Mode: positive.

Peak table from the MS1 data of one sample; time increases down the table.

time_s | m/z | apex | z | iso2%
920 | 313.906 | 3.7e1 | - | -
920 | 707.499 | 3.7e1 | - | -
920 | 256.265 | 3.1e1 | - | -
921 | 540.449 | 8.6e1 | - | -
921 | 576.552 | 8.5e1 | - | -
921 | 537.516 | 8.0e1 | - | -
921 | 484.490 | 7.7e1 | 1 | -
921 | 531.456 | 6.0e1 | - | -
921 | 513.414 | 5.8e1 | - | -
921 | 491.435 | 5.5e1 | - | -
921 | 605.580 | 5.0e1 | - | -
921 | 302.899 | 4.6e1 | - | -
921 | 433.353 | 4.2e1 | - | -
921 | 273.168 | 3.5e1 | - | -
921 | 532.485 | 1.1e2 | - | -
921 | 371.102 | 8.2e1 | - | -
921 | 507.475 | 7.7e1 | - | -
921 | 523.500 | 7.5e1 | - | -
921 | 481.456 | 7.1e1 | - | -
921 | 588.546 | 6.8e1 | - | -
921 | 516.452 | 6.4e1 | - | -
921 | 543.456 | 5.9e1 | - | -
921 | 565.544 | 5.5e1 | - | -
921 | 379.310 | 5.3e1 | - | -
921 | 439.388 | 4.8e1 | - | -
921 | 591.555 | 4.2e1 | - | -
921 | 607.594 | 4.1e1 | - | -
921 | 747.581 | 3.9e1 | - | -
921 | 568.198 | 3.9e1 | - | -
921 | 474.411 | 3.8e1 | - | -
922 | 468.455 | 1.1e2 | - | -
922 | 604.580 | 7.3e1 | - | -
922 | 436.376 | 7.1e1 | - | -
922 | 477.421 | 5.2e1 | - | -
922 | 503.430 | 5.0e1 | - | -
922 | 589.542 | 4.9e1 | - | -
922 | 149.953 | 4.2e1 | - | -
922 | 410.353 | 9.7e1 | - | -
922 | 560.517 | 9.3e1 | - | -
922 | 470.466 | 8.2e1 | - | -
